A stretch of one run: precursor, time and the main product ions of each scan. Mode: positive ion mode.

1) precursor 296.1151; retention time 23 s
# mz INTENSITY
96.921 28
98.919 14
104.107 7
112.897 13
114.893 100
116.890 67
136.937 5
138.937 8
149.022 14
156.041 10
156.877 5
214.050 5
214.835 7
236.039 7
236.882 13
236.988 6
238.042 14
238.880 21

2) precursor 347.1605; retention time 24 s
# mz INTENSITY
98.920 5
100.916 10
112.895 10
114.892 17
136.939 8
150.976 5
166.950 100
182.962 7
192.012 9
192.037 6
204.966 5
207.984 6
208.014 10
218.940 6
248.953 8
264.925 43
265.036 24
270.829 8
315.132 5

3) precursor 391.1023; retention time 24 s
# mz INTENSITY
112.895 74
136.939 16
226.986 5
292.874 100

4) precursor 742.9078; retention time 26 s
# mz INTENSITY
136.940 22
202.969 5
218.942 33
234.917 10
284.972 14
300.946 82
316.920 51
382.948 15
398.922 23
414.897 4
448.977 4
464.951 44
480.925 67
496.899 9
546.955 19
562.929 84
578.903 46
644.931 28
660.905 9
742.909 100

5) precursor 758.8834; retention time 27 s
# mz INTENSITY
136.940 18
218.943 33
234.916 15
284.971 6
300.946 44
316.920 69
332.894 8
382.949 10
398.923 24
414.897 11
464.952 12
480.926 62
496.900 35
562.928 31
578.902 78
594.876 24
660.904 38
676.881 4
758.881 100

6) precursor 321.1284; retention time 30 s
# mz INTENSITY
94.931 2
96.927 2
112.896 2
136.939 3
138.937 11
140.936 5
147.044 2
156.930 3
160.901 3
176.873 4
220.940 4
222.938 3
223.026 3
238.912 3
238.941 2
262.972 2
276.904 7
285.217 1
303.137 2
303.193 3
303.227 6
321.132 100

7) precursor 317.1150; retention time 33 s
# mz INTENSITY
136.939 67
196.950 4
218.941 34
234.915 12
299.196 4
300.185 4
317.113 100

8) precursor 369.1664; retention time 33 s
# mz INTENSITY
105.070 10
112.896 5
119.052 4
120.970 3
133.062 4
144.927 4
151.150 4
160.905 3
165.164 3
183.115 3
204.968 2
205.089 3
239.068 4
239.081 4
249.040 3
253.113 5
286.970 11
287.120 8
287.156 15
291.233 4
315.236 6
369.165 100

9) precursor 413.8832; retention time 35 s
# mz INTENSITY
88.111 4
119.085 100
120.088 19
133.063 21
133.071 15
134.069 17
339.271 6
378.307 4
396.255 9
397.197 53

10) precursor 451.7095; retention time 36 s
# mz INTENSITY
133.085 6
239.149 4
437.195 100

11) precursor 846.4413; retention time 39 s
# mz INTENSITY
119.086 13
281.138 7
415.211 100
432.237 46
846.441 20

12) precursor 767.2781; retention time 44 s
# mz INTENSITY
437.188 6
453.166 100
767.289 8

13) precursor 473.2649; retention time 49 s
# mz INTENSITY
59.063 39
391.165 3
473.263 100

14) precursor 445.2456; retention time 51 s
# mz INTENSITY
59.061 39
95.086 2
119.086 5
133.069 2
147.114 5
325.199 7
362.955 2
367.193 22
385.204 4
385.218 6
427.306 4
445.245 100

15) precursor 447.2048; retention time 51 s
# mz INTENSITY
95.028 1
119.085 3
120.091 1
133.102 1
135.078 1
147.116 2
165.030 12
241.060 5
297.122 6
331.130 3
353.186 18
365.134 4
387.193 6
391.141 8
430.232 6
447.205 100

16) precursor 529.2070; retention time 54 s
# mz INTENSITY
409.174 26
473.145 100
529.207 46

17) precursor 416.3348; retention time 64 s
# mz INTENSITY
119.085 100
120.088 59
133.065 5
287.069 6
335.127 6
343.129 17
399.191 18
416.336 10

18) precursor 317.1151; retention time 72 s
# mz INTENSITY
55.059 1
69.070 1
95.084 2
96.087 2
98.974 2
120.087 1
122.105 1
137.131 1
148.120 1
196.953 2
236.243 2
240.239 3
254.201 2
256.961 11
264.238 2
274.974 2
281.270 3
282.214 1
282.250 8
300.223 1
300.259 5
317.114 100

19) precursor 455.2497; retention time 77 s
# mz INTENSITY
59.063 23
89.071 2
104.110 3
119.086 48
133.064 9
133.082 7
231.210 4
279.119 4
283.172 12
284.179 18
297.177 20
297.194 4
353.302 4
366.303 3
366.325 33
373.157 3
384.333 42
395.138 6
402.340 7
420.350 4
438.351 18
455.245 100

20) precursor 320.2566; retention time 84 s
# mz INTENSITY
98.975 4
121.102 4
131.086 5
133.069 5
133.103 3
155.086 7
200.056 6
218.982 8
236.980 6
271.183 9
303.199 11
320.256 100

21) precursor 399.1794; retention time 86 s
# mz INTENSITY
105.070 1
119.085 2
133.095 2
134.070 2
137.090 2
143.014 3
199.071 6
256.964 7
265.127 3
279.174 2
296.294 3
297.172 2
299.163 8
325.168 2
338.967 12
338.987 2
339.165 11
341.180 4
343.132 2
349.272 2
357.177 3
399.180 100

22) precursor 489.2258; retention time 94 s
# mz INTENSITY
74.097 9
105.070 54
119.048 12
120.090 5
133.078 10
229.082 8
249.111 16
373.212 24
383.146 13
407.193 13
416.213 12
430.241 27
472.283 22
489.226 100

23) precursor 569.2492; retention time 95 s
# mz INTENSITY
104.107 10
146.982 3
184.073 7
372.230 3
386.275 3
453.186 3
509.263 11
510.266 59
525.230 5
539.315 2
539.812 3
561.398 20
569.248 100

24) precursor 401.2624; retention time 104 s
# mz INTENSITY
85.031 8
86.032 2
281.178 32
299.188 13
317.193 3
321.209 2
341.094 7
341.187 3
341.206 7
342.272 5
342.294 3
343.197 9
359.247 2
384.320 4
401.265 100

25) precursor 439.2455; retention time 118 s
# mz INTENSITY
135.080 4
319.193 100
337.203 20
379.216 11
439.247 28

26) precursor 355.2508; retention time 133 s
# mz INTENSITY
295.193 100
313.204 37
331.215 5

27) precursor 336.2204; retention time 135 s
# mz INTENSITY
295.192 100
313.204 32
331.214 7
336.219 4

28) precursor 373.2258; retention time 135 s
# mz INTENSITY
98.974 6
110.105 4
133.031 9
133.097 7
185.959 11
263.236 6
264.237 10
283.263 52
284.264 99
295.192 100
306.255 14
313.207 26
338.276 9
355.214 7
373.225 8

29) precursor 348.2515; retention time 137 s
# mz INTENSITY
98.985 2
174.990 2
176.989 3
220.124 8
235.145 13
237.162 3
286.890 4
313.270 4
314.924 3
330.201 2
331.006 8
331.145 1
331.155 4
331.296 3
331.951 1
348.249 100

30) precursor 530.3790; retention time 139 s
# mz INTENSITY
104.107 2
131.009 1
184.073 6
341.304 11
347.311 2
471.291 33
528.674 2
530.374 100

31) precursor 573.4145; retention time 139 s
# mz INTENSITY
104.106 1
184.072 2
217.052 1
261.044 5
279.055 1
425.325 1
453.182 26
471.195 8
513.120 2
513.236 4
573.413 100

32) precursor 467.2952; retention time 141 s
# mz INTENSITY
119.085 2
237.115 2
306.234 1
321.213 1
327.224 2
389.341 4
393.301 1
407.202 8
407.221 2
467.295 100

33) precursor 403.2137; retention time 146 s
# mz INTENSITY
123.049 2
321.209 48
339.220 16
343.199 25
361.199 3
362.236 7
385.297 3
403.209 100

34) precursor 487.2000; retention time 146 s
# mz INTENSITY
119.088 1
146.981 4
157.060 1
219.052 8
307.232 4
325.242 1
341.307 7
353.127 5
369.155 1
443.247 3
443.353 1
487.199 100

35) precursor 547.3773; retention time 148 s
# mz INTENSITY
104.107 13
146.981 6
342.308 9
487.278 20
488.282 100

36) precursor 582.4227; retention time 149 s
# mz INTENSITY
184.071 15
441.762 8
506.357 8
524.368 100
582.421 12

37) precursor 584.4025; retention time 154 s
# mz INTENSITY
219.173 100
220.177 74

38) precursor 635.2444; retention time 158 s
# mz INTENSITY
184.070 9
206.056 6
331.192 8
337.021 32
436.222 28
469.119 40
516.312 10
523.167 47
553.241 16
553.258 100
575.303 9
579.229 18
581.241 98
633.234 28

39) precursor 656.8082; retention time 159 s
# mz INTENSITY
525.178 10
527.185 5
528.186 5
581.241 35
582.246 11
583.247 20
584.249 29
637.303 100
638.307 22
639.311 33
640.313 95
654.332 11
656.809 15

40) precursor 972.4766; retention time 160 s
# mz INTENSITY
581.241 12
637.304 100
638.307 18
654.329 27
655.332 5
972.479 14

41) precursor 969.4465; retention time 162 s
# mz INTENSITY
643.312 17
644.314 3
651.298 13
651.801 6
659.286 51
660.290 11
661.321 8
969.448 100

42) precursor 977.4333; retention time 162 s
# mz INTENSITY
659.285 100
660.290 21
977.436 71

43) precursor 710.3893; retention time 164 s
# mz INTENSITY
74.098 15
391.167 1
581.235 1
582.247 1
637.303 1
659.285 14
710.389 100

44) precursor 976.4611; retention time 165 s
# mz INTENSITY
581.244 8
582.242 12
583.240 5
637.302 37
638.305 52
639.307 33
640.303 4
640.318 4
654.331 8
655.332 8
656.333 8
657.325 2
659.285 40
660.285 40
661.289 20
662.284 11
967.948 4
976.459 100

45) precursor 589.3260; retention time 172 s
# mz INTENSITY
59.063 40
589.325 100

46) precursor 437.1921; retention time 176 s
# mz INTENSITY
195.124 3
210.182 1
217.055 5
235.064 2
256.961 5
261.041 6
279.050 3
336.231 5
349.273 1
376.936 2
377.128 19
377.196 4
385.303 2
395.134 6
402.337 4
403.320 1
405.298 1
405.328 2
419.311 2
419.350 4
420.341 2
437.193 100

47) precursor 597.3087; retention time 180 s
# mz INTENSITY
59.063 15
403.207 4
455.136 33
473.146 1
537.281 17
597.306 100

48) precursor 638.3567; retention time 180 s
# mz INTENSITY
100.112 9
337.023 8
393.084 5
394.092 5
525.180 8
526.183 22
539.254 9
581.240 18
582.244 100
638.359 84

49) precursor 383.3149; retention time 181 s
# mz INTENSITY
81.069 7
121.100 5
149.131 5
159.112 5
171.111 5
180.980 7
301.138 100
323.224 54
323.252 11
323.298 11
323.986 9
339.006 7
341.232 11
341.247 7
347.292 5
351.289 16
365.304 7
365.340 47

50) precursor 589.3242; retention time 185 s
# mz INTENSITY
59.062 41
309.204 12
337.234 2
589.326 100

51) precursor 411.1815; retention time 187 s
# mz INTENSITY
133.064 18
323.224 4
329.241 100
351.306 89
379.315 5
411.181 25

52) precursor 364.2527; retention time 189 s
# mz INTENSITY
255.260 6
323.224 100
329.293 22
341.234 33
347.304 18
359.248 5
364.249 4

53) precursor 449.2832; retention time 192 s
# mz INTENSITY
104.992 12
315.226 5
367.281 100
389.261 22
449.283 29

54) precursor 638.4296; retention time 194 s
# mz INTENSITY
59.063 11
337.026 11
338.027 5
393.080 7
469.118 9
509.188 5
525.185 12
526.180 46
553.257 5
581.244 12
582.244 100
582.289 8
621.310 10
638.431 95

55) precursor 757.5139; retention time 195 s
# mz INTENSITY
184.074 4
367.285 2
411.950 1
413.263 24
445.199 1
574.445 2
637.502 2
675.272 2
697.501 8
698.440 3
699.425 2
741.532 2
757.517 100

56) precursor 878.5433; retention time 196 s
# mz INTENSITY
177.091 2
184.072 2
695.481 11
793.483 1
818.432 1
819.472 21
860.586 2
878.544 100

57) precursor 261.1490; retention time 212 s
# mz INTENSITY
98.975 100
99.979 32
140.001 37
141.006 25
145.102 7
158.998 14
159.032 34
159.989 9
160.037 20
177.040 5
178.044 11
201.016 7
201.061 13
261.149 10

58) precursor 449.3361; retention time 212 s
# mz INTENSITY
59.062 100
431.344 5
431.379 5
431.387 4
449.331 98

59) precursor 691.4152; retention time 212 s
# mz INTENSITY
301.140 36
413.263 100

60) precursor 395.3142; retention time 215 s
# mz INTENSITY
95.087 1
100.115 1
121.098 5
149.024 11
150.023 3
196.125 5
363.328 8
377.339 13
395.311 100

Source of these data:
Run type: pooled QC
Data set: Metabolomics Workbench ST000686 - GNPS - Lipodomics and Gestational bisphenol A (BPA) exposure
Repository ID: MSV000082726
